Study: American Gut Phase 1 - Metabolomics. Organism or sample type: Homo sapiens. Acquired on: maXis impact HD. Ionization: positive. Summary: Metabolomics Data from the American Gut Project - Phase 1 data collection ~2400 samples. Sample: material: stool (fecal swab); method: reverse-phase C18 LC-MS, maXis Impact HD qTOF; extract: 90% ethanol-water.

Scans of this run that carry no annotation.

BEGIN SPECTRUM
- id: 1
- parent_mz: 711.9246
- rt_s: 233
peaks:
(89.059;91)
(124.080;17)
(133.085;67)
(134.088;12)
(144.076;34)
(155.099;14)
(175.095;12)
(177.108;38)
(199.125;23)
(221.139;25)
(243.147;14)
(265.162;12)
(276.157;14)
(309.196;13)
(511.789;13)
(700.933;17)
(703.911;20)
(704.429;14)
(709.452;48)
(709.950;55)
(710.386;13)
(711.924;100)
END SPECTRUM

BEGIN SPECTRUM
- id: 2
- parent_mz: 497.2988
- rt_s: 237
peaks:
(80.055;23)
(87.042;12)
(89.060;53)
(102.066;16)
(124.081;30)
(125.093;10)
(133.085;65)
(155.096;16)
(166.089;23)
(177.111;49)
(215.125;100)
(216.133;17)
(216.192;10)
(221.134;11)
(243.151;11)
(323.159;11)
(345.176;10)
(416.353;23)
(435.256;12)
(479.276;31)
(480.284;19)
(497.291;17)
END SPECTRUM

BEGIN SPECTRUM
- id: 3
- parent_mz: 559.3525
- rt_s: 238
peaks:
(89.059;6)
(133.084;6)
(215.127;100)
(216.129;12)
(259.152;11)
(303.178;13)
(523.313;23)
(524.320;6)
(541.321;28)
(542.323;12)
(559.351;16)
END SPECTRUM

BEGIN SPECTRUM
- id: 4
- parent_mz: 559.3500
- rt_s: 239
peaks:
(89.059;12)
(125.095;6)
(133.085;10)
(177.111;5)
(215.126;100)
(216.131;9)
(259.153;13)
(303.182;6)
(347.203;5)
(523.314;16)
(524.318;6)
(541.323;18)
(542.328;8)
(557.310;10)
(559.355;16)
END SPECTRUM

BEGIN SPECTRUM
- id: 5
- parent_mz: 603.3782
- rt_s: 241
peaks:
(89.060;11)
(133.084;13)
(197.115;5)
(215.127;100)
(216.131;14)
(217.131;4)
(259.153;12)
(303.178;8)
(347.207;7)
(391.234;5)
(567.338;18)
(568.347;5)
(585.348;19)
(586.351;7)
(603.377;21)
END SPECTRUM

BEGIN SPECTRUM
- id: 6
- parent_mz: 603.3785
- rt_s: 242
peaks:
(89.059;12)
(125.095;4)
(133.085;8)
(197.117;5)
(215.127;100)
(216.130;9)
(259.156;16)
(303.180;17)
(347.201;9)
(391.230;5)
(435.254;4)
(567.336;18)
(568.344;8)
(585.346;20)
(586.351;4)
(603.382;27)
END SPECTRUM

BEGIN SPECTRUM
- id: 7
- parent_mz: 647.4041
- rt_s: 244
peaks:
(89.059;8)
(133.084;10)
(177.112;5)
(215.127;100)
(216.128;12)
(259.152;13)
(303.180;11)
(347.205;6)
(611.366;13)
(629.375;16)
(630.379;6)
(647.404;29)
END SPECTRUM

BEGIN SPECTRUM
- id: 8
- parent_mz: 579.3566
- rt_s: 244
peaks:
(80.055;18)
(87.042;17)
(89.059;65)
(133.084;100)
(146.092;40)
(155.094;18)
(165.057;13)
(175.096;16)
(177.082;19)
(177.113;70)
(199.125;28)
(221.136;32)
(261.132;21)
(280.135;13)
(290.153;19)
(305.181;15)
(357.205;13)
(576.228;14)
(576.326;18)
(577.272;21)
(577.338;28)
(577.836;16)
END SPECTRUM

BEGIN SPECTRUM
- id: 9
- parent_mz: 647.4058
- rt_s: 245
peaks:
(89.060;9)
(125.095;4)
(133.085;15)
(177.112;7)
(197.118;5)
(215.127;100)
(216.128;12)
(259.153;17)
(260.162;5)
(303.182;16)
(347.208;8)
(611.357;11)
(612.374;5)
(629.374;13)
(630.382;9)
(647.405;30)
END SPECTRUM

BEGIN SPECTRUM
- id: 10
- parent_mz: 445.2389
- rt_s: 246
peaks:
(133.086;14)
(166.077;9)
(180.096;11)
(188.140;9)
(202.118;13)
(203.012;11)
(212.156;8)
(235.137;9)
(237.128;11)
(246.740;8)
(258.180;8)
(285.171;8)
(288.156;8)
(290.167;8)
(320.214;8)
(376.209;9)
(428.255;8)
(428.319;12)
(430.266;10)
(430.327;8)
(443.262;13)
(445.239;100)
END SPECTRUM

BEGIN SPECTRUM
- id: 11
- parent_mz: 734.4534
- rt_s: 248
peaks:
(89.059;8)
(125.096;5)
(133.085;12)
(197.114;3)
(215.127;63)
(216.133;4)
(259.154;10)
(303.180;10)
(347.209;4)
(699.421;8)
(700.418;3)
(717.430;8)
(718.422;4)
(734.455;100)
END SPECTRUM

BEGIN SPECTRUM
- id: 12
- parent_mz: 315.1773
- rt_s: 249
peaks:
(100.113;3)
(128.066;3)
(133.102;3)
(137.059;4)
(159.113;3)
(185.095;3)
(188.099;3)
(199.065;4)
(199.085;4)
(209.086;3)
(212.111;3)
(222.998;3)
(229.131;14)
(239.109;3)
(257.131;15)
(272.157;3)
(275.168;3)
(279.171;3)
(299.129;16)
(300.142;3)
(313.229;3)
(315.178;100)
END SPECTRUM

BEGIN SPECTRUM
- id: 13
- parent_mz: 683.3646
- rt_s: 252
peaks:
(126.091;14)
(134.097;10)
(158.094;13)
(168.102;10)
(178.085;11)
(192.101;8)
(194.116;46)
(204.102;17)
(220.094;19)
(222.113;13)
(266.100;100)
(293.185;23)
(294.186;11)
(303.166;27)
(319.205;16)
(329.178;18)
(345.182;16)
(391.185;49)
(392.187;17)
(680.352;9)
(681.399;11)
(683.371;30)
END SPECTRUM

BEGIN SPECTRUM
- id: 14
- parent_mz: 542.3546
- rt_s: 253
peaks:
(80.055;11)
(89.059;47)
(124.069;12)
(133.086;49)
(143.090;9)
(155.098;25)
(168.110;14)
(177.115;20)
(199.131;100)
(200.132;17)
(221.141;15)
(229.145;8)
(246.112;13)
(272.145;10)
(291.243;7)
(298.166;11)
(420.233;16)
(482.656;7)
(487.177;9)
(507.319;22)
(509.309;8)
(542.359;58)
END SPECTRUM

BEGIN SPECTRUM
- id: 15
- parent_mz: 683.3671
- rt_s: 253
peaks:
(89.062;11)
(155.102;11)
(166.085;12)
(177.114;15)
(178.084;10)
(188.914;10)
(192.102;25)
(194.116;56)
(195.124;12)
(204.098;23)
(266.100;100)
(293.185;31)
(294.192;12)
(303.172;57)
(304.175;18)
(319.202;37)
(329.184;30)
(391.185;71)
(392.192;28)
(681.254;11)
(681.312;12)
(681.365;17)
END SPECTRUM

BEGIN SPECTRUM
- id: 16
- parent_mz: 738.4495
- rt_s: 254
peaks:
(134.060;8)
(135.094;7)
(161.067;6)
(177.104;14)
(179.081;10)
(181.106;8)
(221.091;8)
(222.092;6)
(239.104;12)
(257.115;11)
(275.124;20)
(285.213;7)
(302.169;9)
(328.150;11)
(329.154;8)
(346.161;30)
(358.280;8)
(364.166;25)
(365.182;8)
(563.251;7)
(719.105;9)
(738.453;100)
END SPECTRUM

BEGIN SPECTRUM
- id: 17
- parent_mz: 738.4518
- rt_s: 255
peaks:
(89.058;7)
(151.088;6)
(177.106;10)
(180.103;5)
(193.122;5)
(195.070;6)
(221.092;10)
(231.132;7)
(257.118;6)
(275.125;12)
(295.693;6)
(318.158;7)
(328.149;10)
(346.060;6)
(346.157;16)
(347.154;5)
(364.171;31)
(434.225;6)
(537.216;6)
(720.437;6)
(736.446;7)
(738.454;100)
END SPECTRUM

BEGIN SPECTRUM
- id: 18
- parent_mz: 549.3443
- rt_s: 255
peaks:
(133.086;7)
(144.074;8)
(177.113;6)
(180.098;9)
(183.067;7)
(199.130;39)
(200.135;7)
(213.126;7)
(240.163;7)
(263.128;7)
(299.180;33)
(300.182;54)
(301.193;35)
(302.191;8)
(409.204;7)
(424.255;35)
(425.263;20)
(426.270;21)
(427.279;10)
(547.312;45)
(547.380;24)
(549.341;100)
END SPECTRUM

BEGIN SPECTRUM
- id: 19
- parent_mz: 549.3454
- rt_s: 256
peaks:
(133.089;7)
(145.090;7)
(199.131;29)
(200.901;7)
(241.175;7)
(243.161;6)
(255.110;6)
(271.133;9)
(299.177;47)
(300.182;78)
(301.187;36)
(302.190;7)
(303.190;6)
(424.256;26)
(425.269;10)
(426.269;17)
(427.281;8)
(546.331;7)
(547.280;15)
(547.318;18)
(547.364;12)
(549.344;100)
END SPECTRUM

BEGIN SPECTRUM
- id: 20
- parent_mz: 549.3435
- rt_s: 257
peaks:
(133.086;9)
(162.141;4)
(184.111;3)
(199.132;19)
(227.158;7)
(241.171;5)
(288.152;4)
(299.175;34)
(300.183;46)
(301.152;4)
(301.188;34)
(415.094;3)
(424.262;15)
(425.261;12)
(426.268;14)
(427.279;5)
(444.160;3)
(465.152;3)
(502.290;5)
(547.282;8)
(547.363;11)
(549.343;100)
END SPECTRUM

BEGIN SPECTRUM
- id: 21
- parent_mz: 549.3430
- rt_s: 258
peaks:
(166.090;5)
(177.107;4)
(198.117;4)
(199.132;5)
(227.155;5)
(240.160;7)
(241.172;4)
(272.152;4)
(285.160;6)
(299.176;51)
(300.181;54)
(301.188;18)
(302.196;5)
(424.253;17)
(425.270;23)
(426.166;4)
(426.274;20)
(427.277;10)
(546.213;4)
(547.327;8)
(547.384;10)
(549.342;100)
END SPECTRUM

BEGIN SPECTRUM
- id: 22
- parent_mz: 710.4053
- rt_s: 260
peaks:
(90.063;7)
(180.103;8)
(213.137;8)
(216.096;8)
(233.104;12)
(252.140;8)
(293.117;8)
(294.129;10)
(317.183;14)
(328.101;9)
(328.181;10)
(393.199;9)
(400.228;8)
(460.224;14)
(577.098;8)
(583.296;9)
(585.304;17)
(613.289;8)
(625.387;9)
(626.395;8)
(708.385;24)
(710.398;100)
END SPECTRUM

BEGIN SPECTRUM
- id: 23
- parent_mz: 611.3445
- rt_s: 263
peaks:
(126.091;6)
(133.078;4)
(150.091;42)
(151.096;4)
(168.101;79)
(169.106;7)
(180.100;7)
(275.176;26)
(276.181;13)
(293.186;100)
(294.189;20)
(593.344;7)
(611.346;65)
END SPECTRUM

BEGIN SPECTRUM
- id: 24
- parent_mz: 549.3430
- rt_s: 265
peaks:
(89.056;3)
(133.083;8)
(195.093;4)
(210.114;5)
(225.135;4)
(226.152;3)
(227.152;10)
(241.162;3)
(299.174;70)
(300.182;77)
(301.153;3)
(301.186;42)
(424.261;14)
(425.266;16)
(426.272;11)
(427.282;3)
(515.321;3)
(529.277;4)
(547.326;10)
(547.402;3)
(549.343;100)
END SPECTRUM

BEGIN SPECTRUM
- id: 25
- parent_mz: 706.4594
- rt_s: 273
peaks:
(89.059;7)
(103.040;5)
(133.087;8)
(143.106;42)
(144.111;4)
(147.085;2)
(175.092;2)
(177.105;3)
(178.114;3)
(202.185;2)
(221.113;2)
(225.185;2)
(277.163;2)
(283.098;2)
(327.663;2)
(487.138;2)
(595.333;3)
(627.419;3)
(689.435;11)
(690.432;5)
(703.346;2)
(706.460;100)
END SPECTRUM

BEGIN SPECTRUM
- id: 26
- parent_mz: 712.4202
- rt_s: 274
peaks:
(83.087;6)
(133.086;9)
(162.127;6)
(177.112;8)
(190.119;7)
(218.080;7)
(243.115;6)
(347.140;6)
(385.095;12)
(393.230;8)
(399.191;7)
(429.118;16)
(501.767;7)
(541.189;6)
(595.359;10)
(611.665;6)
(627.413;8)
(653.324;7)
(694.345;6)
(709.921;6)
(710.431;7)
(712.422;100)
END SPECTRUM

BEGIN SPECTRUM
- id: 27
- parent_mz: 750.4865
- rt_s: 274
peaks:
(89.060;16)
(133.084;11)
(143.106;86)
(144.104;4)
(177.111;5)
(221.144;4)
(265.121;5)
(312.165;5)
(334.183;4)
(627.298;6)
(671.442;4)
(714.926;5)
(729.344;6)
(733.448;9)
(746.722;5)
(747.253;5)
(747.382;6)
(747.470;5)
(748.387;10)
(748.435;6)
(748.471;9)
(750.482;100)
END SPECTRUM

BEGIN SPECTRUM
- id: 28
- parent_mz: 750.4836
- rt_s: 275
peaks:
(133.091;5)
(143.106;54)
(170.123;5)
(177.117;7)
(202.114;4)
(243.156;4)
(275.185;6)
(299.163;5)
(300.183;6)
(301.119;4)
(394.165;7)
(403.254;4)
(470.277;6)
(584.016;4)
(674.460;6)
(732.123;5)
(733.467;14)
(747.910;5)
(748.457;13)
(748.880;5)
(748.958;6)
(750.488;100)
END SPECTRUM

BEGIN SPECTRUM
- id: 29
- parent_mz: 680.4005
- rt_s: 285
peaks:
(89.057;5)
(129.101;12)
(131.074;5)
(146.060;11)
(151.074;5)
(164.125;6)
(173.085;5)
(245.133;7)
(273.124;5)
(274.157;11)
(310.177;15)
(311.187;8)
(327.179;5)
(336.159;6)
(371.240;15)
(455.219;14)
(456.235;6)
(534.272;6)
(557.302;7)
(631.222;6)
(677.419;11)
(680.406;100)
END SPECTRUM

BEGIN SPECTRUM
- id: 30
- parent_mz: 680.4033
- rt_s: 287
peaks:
(129.102;7)
(131.085;6)
(133.085;6)
(146.059;21)
(149.114;5)
(155.088;9)
(163.007;6)
(198.184;14)
(271.174;6)
(274.151;15)
(290.138;5)
(301.673;5)
(310.175;15)
(319.214;6)
(336.159;6)
(371.230;20)
(389.190;9)
(427.244;6)
(455.229;17)
(677.410;6)
(678.332;5)
(680.401;100)
END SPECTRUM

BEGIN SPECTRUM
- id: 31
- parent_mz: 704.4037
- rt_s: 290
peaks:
(119.077;5)
(133.085;11)
(146.059;14)
(147.060;7)
(147.111;7)
(177.026;5)
(227.171;8)
(279.239;5)
(283.174;5)
(290.150;8)
(292.163;6)
(310.171;10)
(369.159;6)
(428.036;5)
(455.222;8)
(456.233;8)
(613.337;6)
(694.377;5)
(701.398;6)
(702.381;9)
(702.426;8)
(704.402;100)
END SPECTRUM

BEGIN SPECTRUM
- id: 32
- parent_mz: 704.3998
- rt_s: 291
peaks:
(129.106;9)
(146.057;7)
(236.203;6)
(245.126;11)
(254.889;6)
(277.207;6)
(310.172;30)
(311.182;7)
(314.872;5)
(323.114;5)
(327.160;5)
(363.157;7)
(395.233;6)
(410.210;8)
(420.677;6)
(455.231;6)
(455.292;6)
(517.236;6)
(670.408;5)
(701.954;5)
(702.364;7)
(704.402;100)
END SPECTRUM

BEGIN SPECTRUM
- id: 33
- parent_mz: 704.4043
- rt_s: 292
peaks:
(118.064;7)
(146.059;13)
(157.126;6)
(195.087;5)
(222.184;7)
(225.183;22)
(274.156;8)
(290.158;6)
(300.144;6)
(310.173;14)
(311.178;6)
(390.228;6)
(395.228;9)
(455.187;8)
(455.227;17)
(456.242;6)
(575.665;6)
(577.143;6)
(585.408;7)
(645.010;5)
(702.333;7)
(704.404;100)
END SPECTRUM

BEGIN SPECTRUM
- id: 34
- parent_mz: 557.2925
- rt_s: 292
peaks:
(118.099;7)
(131.066;12)
(142.029;7)
(143.067;7)
(169.119;8)
(175.134;6)
(269.070;6)
(283.034;6)
(319.175;7)
(337.658;7)
(363.159;6)
(366.127;6)
(382.722;7)
(414.227;6)
(497.709;6)
(523.213;7)
(541.400;10)
(547.335;7)
(554.334;15)
(555.236;15)
(555.306;14)
(557.289;100)
END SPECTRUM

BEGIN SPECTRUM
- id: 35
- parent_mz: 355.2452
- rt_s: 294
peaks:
(117.068;4)
(133.088;4)
(137.089;4)
(138.089;4)
(159.118;3)
(187.152;3)
(193.038;3)
(203.142;5)
(211.054;8)
(214.068;5)
(222.043;5)
(222.193;4)
(231.932;4)
(241.056;4)
(256.182;3)
(288.100;4)
(305.302;4)
(317.264;3)
(319.138;5)
(339.234;5)
(353.171;4)
(355.247;100)
END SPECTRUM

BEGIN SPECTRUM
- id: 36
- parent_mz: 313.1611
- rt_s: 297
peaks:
(97.979;2)
(120.087;2)
(137.126;2)
(165.124;2)
(168.025;2)
(174.101;2)
(178.996;2)
(190.161;2)
(193.023;2)
(207.117;2)
(209.115;3)
(220.108;2)
(237.076;2)
(253.201;2)
(255.124;2)
(256.241;2)
(294.117;2)
(294.206;2)
(296.254;3)
(305.245;2)
(308.269;2)
(313.161;100)
END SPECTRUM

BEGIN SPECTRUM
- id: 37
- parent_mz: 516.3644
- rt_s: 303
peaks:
(133.085;5)
(171.137;100)
(172.140;11)
(497.332;24)
(498.336;6)
(514.359;31)
END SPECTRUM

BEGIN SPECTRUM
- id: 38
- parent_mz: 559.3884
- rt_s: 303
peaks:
(133.084;4)
(171.137;100)
(172.141;11)
(541.359;17)
(542.363;5)
(559.390;11)
END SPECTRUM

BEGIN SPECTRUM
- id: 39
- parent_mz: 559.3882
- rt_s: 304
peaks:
(89.059;5)
(133.085;6)
(171.137;100)
(172.141;12)
(541.359;24)
(542.362;7)
(559.389;17)
END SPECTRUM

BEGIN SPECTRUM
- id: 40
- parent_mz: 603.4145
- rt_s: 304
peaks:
(89.059;6)
(133.085;6)
(171.137;100)
(172.140;11)
(585.384;18)
(586.389;6)
(603.414;17)
END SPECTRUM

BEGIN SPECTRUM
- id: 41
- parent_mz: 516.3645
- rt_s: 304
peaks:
(89.059;5)
(133.085;5)
(171.137;100)
(172.141;12)
(497.332;16)
(498.337;5)
(514.360;20)
END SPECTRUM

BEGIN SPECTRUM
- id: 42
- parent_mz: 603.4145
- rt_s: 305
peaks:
(89.059;6)
(133.085;6)
(171.137;100)
(172.140;11)
(585.385;23)
(586.388;8)
(603.414;24)
END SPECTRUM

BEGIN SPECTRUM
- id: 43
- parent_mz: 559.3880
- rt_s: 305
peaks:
(89.059;5)
(133.085;6)
(171.137;100)
(172.140;11)
(541.358;19)
(542.361;5)
(559.388;12)
END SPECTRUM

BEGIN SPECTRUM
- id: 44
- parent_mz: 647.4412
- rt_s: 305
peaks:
(89.059;6)
(133.085;6)
(171.137;100)
(172.140;12)
(629.411;14)
(630.415;4)
(647.441;23)
END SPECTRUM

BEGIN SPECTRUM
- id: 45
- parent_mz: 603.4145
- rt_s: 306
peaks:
(89.059;5)
(133.085;7)
(171.137;100)
(172.141;11)
(585.385;24)
(586.388;7)
(603.415;24)
END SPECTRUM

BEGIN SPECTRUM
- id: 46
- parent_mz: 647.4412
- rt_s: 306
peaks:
(89.059;6)
(133.085;8)
(171.137;100)
(172.141;11)
(629.411;15)
(630.414;6)
(647.441;25)
END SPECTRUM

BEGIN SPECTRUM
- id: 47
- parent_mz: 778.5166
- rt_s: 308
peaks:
(89.059;9)
(133.085;8)
(171.137;100)
(172.140;11)
(761.491;6)
(778.518;55)
END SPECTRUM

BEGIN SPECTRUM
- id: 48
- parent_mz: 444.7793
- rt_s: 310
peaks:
(89.060;11)
(133.086;9)
(171.137;100)
(172.139;7)
(177.110;6)
END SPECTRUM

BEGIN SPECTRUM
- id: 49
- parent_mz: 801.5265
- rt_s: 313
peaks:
(411.250;100)
(412.253;27)
(413.264;19)
(799.513;5)
END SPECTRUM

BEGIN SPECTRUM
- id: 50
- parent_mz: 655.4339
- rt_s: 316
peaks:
(98.983;10)
(147.116;14)
(199.148;4)
(307.245;5)
(325.251;44)
(326.253;11)
(335.235;8)
(353.245;24)
(354.249;5)
(371.257;100)
(372.260;32)
(389.269;56)
(390.270;12)
(655.432;19)
END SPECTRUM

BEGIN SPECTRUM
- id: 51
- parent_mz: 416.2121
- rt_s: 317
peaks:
(107.084;5)
(119.085;100)
(120.088;10)
(135.080;20)
END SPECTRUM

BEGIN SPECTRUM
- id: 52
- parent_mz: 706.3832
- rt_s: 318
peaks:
(118.062;5)
(146.059;12)
(224.201;8)
(273.087;6)
(274.116;8)
(292.125;6)
(293.114;6)
(455.193;100)
(456.196;23)
(457.193;4)
END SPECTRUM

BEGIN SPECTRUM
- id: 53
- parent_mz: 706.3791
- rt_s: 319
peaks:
(119.072;5)
(136.073;6)
(146.059;20)
(224.199;9)
(246.121;6)
(247.104;5)
(270.113;6)
(273.089;11)
(274.119;11)
(282.112;8)
(292.126;12)
(293.111;12)
(347.143;8)
(371.154;5)
(373.276;8)
(393.142;11)
(397.251;6)
(398.268;6)
(410.180;8)
(455.193;100)
(456.198;21)
(706.384;46)
END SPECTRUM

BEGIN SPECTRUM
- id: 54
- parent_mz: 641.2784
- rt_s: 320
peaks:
(89.057;11)
(117.059;5)
(152.147;5)
(199.150;21)
(253.217;10)
(259.168;9)
(260.173;5)
(289.198;6)
(321.181;7)
(323.258;13)
(331.195;7)
(342.212;7)
(401.192;9)
(521.238;30)
(561.285;7)
(581.259;30)
(582.250;11)
(605.420;9)
(624.428;5)
(638.278;6)
(639.296;32)
(641.280;100)
END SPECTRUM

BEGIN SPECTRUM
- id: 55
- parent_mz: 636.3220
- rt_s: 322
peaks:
(131.090;21)
(133.103;24)
(143.084;43)
(145.102;18)
(171.112;23)
(199.146;100)
(257.189;45)
(259.166;35)
(260.174;15)
(317.221;23)
(319.191;44)
(320.196;18)
(335.166;20)
(497.270;33)
(499.262;15)
(557.297;39)
(558.295;18)
(559.272;100)
(560.271;32)
(579.276;25)
(633.369;17)
(634.393;22)
END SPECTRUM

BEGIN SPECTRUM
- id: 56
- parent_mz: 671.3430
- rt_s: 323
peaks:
(117.088;21)
(120.079;26)
(131.067;18)
(133.084;13)
(146.058;72)
(177.111;9)
(182.079;12)
(197.152;10)
(198.149;15)
(236.105;11)
(248.115;11)
(293.125;36)
(329.146;15)
(357.146;100)
(358.150;19)
(429.178;12)
(474.204;75)
(475.211;9)
(602.325;10)
(668.362;10)
(669.322;15)
(671.344;44)
END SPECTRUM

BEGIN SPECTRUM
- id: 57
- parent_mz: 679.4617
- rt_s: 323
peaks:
(107.085;2)
(117.088;2)
(143.083;2)
(151.115;2)
(173.131;2)
(200.126;2)
(230.143;2)
(250.176;5)
(273.140;2)
(321.245;2)
(339.220;2)
(369.140;2)
(374.003;2)
(401.203;2)
(428.183;2)
(429.201;3)
(512.113;3)
(559.266;2)
(562.295;2)
(660.673;2)
(677.403;3)
(679.460;100)
END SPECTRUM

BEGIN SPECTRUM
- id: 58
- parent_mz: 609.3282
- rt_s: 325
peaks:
(89.060;7)
(118.067;17)
(120.078;11)
(133.087;7)
(143.109;6)
(146.059;95)
(147.059;6)
(203.081;46)
(204.087;9)
(217.095;8)
(226.180;19)
(236.105;22)
(239.098;10)
(265.084;16)
(282.112;15)
(293.136;11)
(339.131;8)
(356.153;11)
(371.231;11)
(384.157;100)
(385.153;20)
(609.328;70)
END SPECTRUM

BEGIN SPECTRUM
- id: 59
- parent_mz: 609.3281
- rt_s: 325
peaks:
(120.081;6)
(146.059;69)
(147.063;10)
(182.083;6)
(203.080;38)
(217.099;5)
(226.179;12)
(236.106;23)
(241.182;8)
(265.093;6)
(282.110;13)
(293.132;11)
(327.132;9)
(339.135;8)
(345.259;4)
(371.230;7)
(384.107;6)
(384.155;100)
(385.156;16)
(428.255;5)
(607.363;4)
(609.328;66)
END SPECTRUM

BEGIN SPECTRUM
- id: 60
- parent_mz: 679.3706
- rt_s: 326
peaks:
(120.079;4)
(136.073;4)
(146.059;22)
(247.106;24)
(248.107;5)
(252.193;8)
(265.085;5)
(282.113;6)
(283.126;8)
(383.154;4)
(428.181;100)
(429.184;21)
(430.189;6)
(677.406;14)
(679.369;35)
END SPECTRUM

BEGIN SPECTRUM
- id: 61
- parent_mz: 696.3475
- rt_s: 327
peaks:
(118.068;18)
(120.081;72)
(146.059;100)
(177.103;18)
(222.150;35)
(236.104;21)
(269.214;21)
(293.128;62)
(323.254;44)
(329.145;23)
(349.176;17)
(428.176;69)
(429.181;24)
(474.203;76)
(475.206;27)
(476.217;20)
(673.363;17)
(679.359;32)
(679.387;31)
(680.370;41)
(694.413;26)
(696.352;39)
END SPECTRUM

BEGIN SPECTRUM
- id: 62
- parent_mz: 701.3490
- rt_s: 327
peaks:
(133.083;11)
(177.110;9)
(182.079;5)
(185.150;6)
(199.146;5)
(224.129;5)
(259.218;5)
(269.209;9)
(312.159;6)
(339.263;5)
(343.205;5)
(348.219;6)
(357.151;10)
(357.288;6)
(371.152;6)
(401.221;9)
(455.746;6)
(530.123;8)
(539.288;5)
(641.306;5)
(699.394;8)
(701.354;100)
END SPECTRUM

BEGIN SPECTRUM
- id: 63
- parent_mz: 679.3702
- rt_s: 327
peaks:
(118.068;4)
(146.059;30)
(147.063;5)
(219.113;8)
(247.107;16)
(248.110;6)
(252.195;8)
(265.084;4)
(282.112;7)
(283.125;11)
(410.173;5)
(428.180;100)
(429.181;24)
(430.186;6)
(677.406;12)
(679.369;36)
END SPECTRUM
